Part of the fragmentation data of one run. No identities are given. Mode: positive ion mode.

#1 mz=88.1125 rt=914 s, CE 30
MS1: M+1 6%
56.0506, 5%
60.0817, 6%
69.0706, 5%
70.0662, 100%
72.9988, 12%

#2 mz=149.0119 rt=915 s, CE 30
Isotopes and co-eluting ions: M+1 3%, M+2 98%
84.9604, 100%
101.0871, 20%
121.0289, 29%

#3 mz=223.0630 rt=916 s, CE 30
73.0407, 9%
163.1127, 100%
164.1152, 5%
223.0630, 7%

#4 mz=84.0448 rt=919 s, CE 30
55.0551, 13%
56.0506, 20%
71.9530, 1%
84.0453, 100%

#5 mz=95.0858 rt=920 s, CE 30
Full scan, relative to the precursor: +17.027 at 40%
53.0394, 9%
55.0551, 18%
67.0551, 60%
93.0706, 18%
95.0861, 100%

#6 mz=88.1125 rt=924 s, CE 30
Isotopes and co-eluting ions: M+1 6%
56.0506, 5%
60.0817, 8%
69.0706, 5%
70.0661, 100%
72.9987, 14%

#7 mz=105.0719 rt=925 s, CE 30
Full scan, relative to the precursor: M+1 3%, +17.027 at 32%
53.0394, 5%
58.0659, 5%
60.0818, 20%
73.0461, 43%
79.0549, 5%
90.0604, 9%
91.0568, 100%
105.0715, 10%

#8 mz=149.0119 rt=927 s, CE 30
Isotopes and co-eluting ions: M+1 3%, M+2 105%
84.9602, 100%
101.8881, 21%
121.0289, 48%

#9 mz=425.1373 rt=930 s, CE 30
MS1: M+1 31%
121.0289, 100%
331.0948, 41%
332.1026, 5%
425.1411, 68%

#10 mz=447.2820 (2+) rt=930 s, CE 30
69.7530, 22%
71.0863, 33%
85.1015, 28%
87.0450, 6%
89.0604, 44%
102.0688, 4%
105.0704, 100%
106.0735, 6%
121.0653, 26%
123.0815, 4%
131.0709, 6%
133.0864, 35%
147.0804, 6%
149.0229, 28%
165.0906, 10%
177.1130, 10%
209.1171, 5%

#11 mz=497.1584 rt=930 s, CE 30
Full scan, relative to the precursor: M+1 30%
115.0388, 7%
121.0289, 22%
203.0542, 5%
305.0804, 12%
371.0899, 8%
409.1051, 12%
419.1281, 6%
437.1379, 30%
438.1443, 5%
465.1308, 100%
466.1402, 17%

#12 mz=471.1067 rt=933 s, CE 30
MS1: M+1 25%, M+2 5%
165.0176, 6%
435.0898, 100%
436.0912, 15%
453.0952, 91%
454.1028, 16%
467.1144, 11%
471.1042, 5%

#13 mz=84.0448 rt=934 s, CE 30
55.0551, 13%
56.0506, 21%
84.0453, 100%

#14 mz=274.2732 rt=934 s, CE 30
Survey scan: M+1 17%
57.0708, 5%
69.0706, 3%
71.0862, 2%
81.0706, 4%
83.0861, 6%
85.1017, 3%
95.0862, 6%
97.1016, 4%
106.0860, 2%
109.1013, 6%
111.1175, 3%
113.0601, 4%
123.1178, 4%
127.1124, 2%
135.1174, 2%
137.1328, 5%
149.1335, 2%
162.0960, 2%
163.0199, 2%
163.1483, 2%
193.1949, 4%
203.1805, 3%
211.1336, 2%
221.1919, 2%
238.0723, 2%
239.1279, 3%
256.2635, 3%
274.2723, 100%

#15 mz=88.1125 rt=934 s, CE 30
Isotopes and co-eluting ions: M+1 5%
56.0502, 5%
60.0817, 6%
69.0706, 4%
70.0662, 100%
72.9986, 10%

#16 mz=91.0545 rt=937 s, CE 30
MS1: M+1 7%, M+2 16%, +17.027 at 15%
58.0344, 4%
59.0310, 24%
65.0397, 11%
70.0656, 2%
72.0819, 24%
73.0463, 16%
76.0450, 2%
77.0411, 14%
91.0550, 100%

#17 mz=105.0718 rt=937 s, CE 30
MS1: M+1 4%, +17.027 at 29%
58.0659, 4%
60.0818, 28%
73.0461, 51%
90.0604, 7%
91.0567, 100%
105.0715, 11%

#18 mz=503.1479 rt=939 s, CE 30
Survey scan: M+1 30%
121.0289, 100%
409.1058, 42%
410.1118, 6%
503.1526, 63%

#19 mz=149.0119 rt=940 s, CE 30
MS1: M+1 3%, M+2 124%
58.3650, 9%
70.3138, 43%
84.9604, 37%
121.0289, 100%

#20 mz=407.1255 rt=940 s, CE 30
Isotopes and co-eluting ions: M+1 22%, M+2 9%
57.0708, 7%
71.0862, 5%
145.9534, 6%
188.9590, 5%
219.1742, 100%
220.1784, 10%
280.0665, 6%
283.2632, 8%
316.0994, 22%
318.1133, 8%
319.0995, 43%
320.1029, 5%
329.1779, 7%
333.0753, 4%
334.1095, 16%
336.1286, 45%
337.1128, 9%
361.1257, 13%

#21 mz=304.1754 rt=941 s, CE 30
163.1125, 5%
203.1418, 4%
219.1745, 100%

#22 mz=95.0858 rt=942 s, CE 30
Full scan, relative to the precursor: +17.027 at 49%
53.0397, 11%
55.0551, 26%
67.0552, 83%
93.0706, 14%
95.0862, 100%

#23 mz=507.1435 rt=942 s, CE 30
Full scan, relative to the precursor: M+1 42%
88.0763, 6%
121.0292, 4%
489.1318, 100%
490.1389, 16%

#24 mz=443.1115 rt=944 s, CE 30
121.0287, 100%
137.0232, 6%
331.0608, 12%
349.0685, 92%
350.0739, 17%
424.4352, 8%
425.0996, 81%
426.1079, 18%
443.1094, 85%

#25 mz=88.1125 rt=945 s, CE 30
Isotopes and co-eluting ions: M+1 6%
56.0502, 6%
60.0818, 10%
70.0661, 100%
72.9987, 14%

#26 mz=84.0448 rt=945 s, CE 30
55.0552, 15%
56.0502, 20%
71.9524, 1%
84.0453, 100%

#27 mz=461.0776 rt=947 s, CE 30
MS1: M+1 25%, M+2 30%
154.9904, 100%
333.0750, 42%
334.0800, 5%
443.0649, 61%
444.0742, 11%
461.0838, 32%

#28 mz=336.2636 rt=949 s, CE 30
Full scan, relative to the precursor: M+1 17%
219.1747, 100%
220.1782, 8%

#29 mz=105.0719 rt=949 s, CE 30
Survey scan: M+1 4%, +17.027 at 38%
58.0659, 4%
60.0818, 30%
73.0461, 55%
90.0604, 6%
91.0567, 100%
105.0715, 12%

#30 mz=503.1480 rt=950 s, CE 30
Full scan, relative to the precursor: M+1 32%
121.0289, 100%
409.1057, 39%
410.1122, 6%
503.1526, 62%

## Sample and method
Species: Homo sapiens
Acquired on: Agilent 6545 QTOF
Sample: genotype: KDM2B knockdown (shKDM2B); strain: MDA-MB-231; material: breast cancer cells; extract: 80% methanol; chromatography: Reversed phase; Agilent InfityLab Poroshell 120 SB-C18 (100 x 2.1mm, 2.7um)
Project: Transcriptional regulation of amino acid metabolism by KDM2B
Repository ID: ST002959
